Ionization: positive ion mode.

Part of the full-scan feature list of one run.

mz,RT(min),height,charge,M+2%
467.218,2.60,5.4e3,2,-
661.066,2.60,5.3e3,-,-
320.105,2.60,4.7e3,-,-
792.419,2.60,4.5e3,-,-
710.078,2.61,3.7e4,-,-
828.091,2.61,2.8e4,-,-
709.795,2.61,2.7e4,-,-
827.926,2.61,2.0e4,3,-
828.422,2.61,1.9e4,-,-
710.363,2.61,1.6e4,-,-
418.520,2.61,9.6e3,3,-
710.509,2.61,9.0e3,-,-
709.653,2.61,8.7e3,-,-
621.575,2.61,8.6e3,-,-
679.211,2.61,7.9e3,-,-
679.066,2.61,7.7e3,-,-
621.204,2.61,7.6e3,-,-
671.070,2.61,7.1e3,-,-
993.510,2.61,6.8e3,-,-
660.914,2.61,6.7e3,-,-
828.752,2.61,6.4e3,-,-
834.411,2.61,6.2e3,3,-
771.078,2.61,5.7e3,-,-
782.574,2.61,5.6e3,2,-
621.697,2.61,4.9e3,-,-
670.776,2.61,4.8e3,-,-
710.648,2.61,4.7e3,-,-
993.909,2.61,4.7e3,-,-
715.497,2.61,4.5e3,-,-
608.299,2.61,2.5e4,2,-
621.451,2.61,1.1e4,-,-
792.072,2.61,5.0e3,-,-
536.272,2.61,4.8e3,2,-
445.732,2.63,4.7e3,2,-
500.599,2.63,4.6e3,3,-
363.211,2.64,4.6e3,-,-
483.938,2.64,6.2e3,-,-
725.397,2.64,5.5e3,2,-
390.605,2.64,5.4e3,-,-
272.933,2.65,7.3e3,-,-
273.951,2.65,5.5e3,-,-
390.803,2.65,5.1e3,-,-
393.208,2.66,4.0e4,1,4
388.254,2.66,2.8e4,1,-
371.228,2.66,1.6e4,1,-
305.164,2.66,4.8e3,2,-
666.842,2.67,3.5e4,2,-
676.584,2.67,8.3e3,2,-
888.780,2.68,8.6e3,3,-
676.329,2.68,6.9e3,2,-
525.266,2.68,4.7e3,-,-
377.146,2.69,2.3e4,1,-
399.125,2.69,1.3e4,1,-
556.265,2.69,1.1e4,3,-
814.917,2.69,1.0e4,2,-
328.160,2.69,2.3e4,2,-
674.335,2.69,2.0e4,1,-
356.645,2.69,1.8e4,2,-
417.452,2.69,1.6e4,-,-
219.108,2.69,9.8e3,3,-
639.340,2.69,5.6e3,-,-
477.614,2.69,4.6e3,3,-
147.091,2.70,1.3e4,1,-
215.125,2.70,8.2e3,-,-
306.142,2.70,5.1e3,-,-
777.885,2.70,1.1e4,2,-
541.282,2.70,6.5e3,2,-
759.178,2.70,6.1e3,-,-
777.627,2.71,6.9e3,2,-
330.205,2.71,5.7e3,-,-
257.979,2.71,5.5e3,-,-
758.974,2.71,7.6e3,-,-
758.776,2.71,7.2e3,-,-
504.255,2.72,5.9e3,1,-
587.320,2.72,5.0e3,2,-
359.208,2.72,7.8e3,2,-
797.388,2.72,6.0e3,-,-
403.195,2.73,2.7e4,2,-
786.405,2.73,2.3e4,2,-
537.257,2.73,2.0e4,3,-
672.353,2.73,1.6e4,2,-
518.665,2.73,8.1e3,-,-
403.951,2.73,5.3e3,-,-
805.379,2.73,5.2e3,2,-
518.265,2.73,2.3e4,1,-
647.575,2.73,1.8e4,-,-
518.463,2.73,1.8e4,-,-
518.062,2.73,1.6e4,-,-
647.323,2.73,1.3e4,2,-
582.480,2.73,9.6e3,-,-
491.932,2.73,8.2e3,3,-
487.262,2.73,7.8e3,-,-
648.077,2.73,6.5e3,-,-
582.277,2.73,6.3e3,-,-
582.878,2.73,6.2e3,-,-
338.150,2.74,2.2e4,1,-
433.130,2.74,1.2e4,-,-
406.169,2.74,1.1e4,2,-
582.680,2.74,9.5e3,-,-
701.336,2.74,6.5e3,2,-
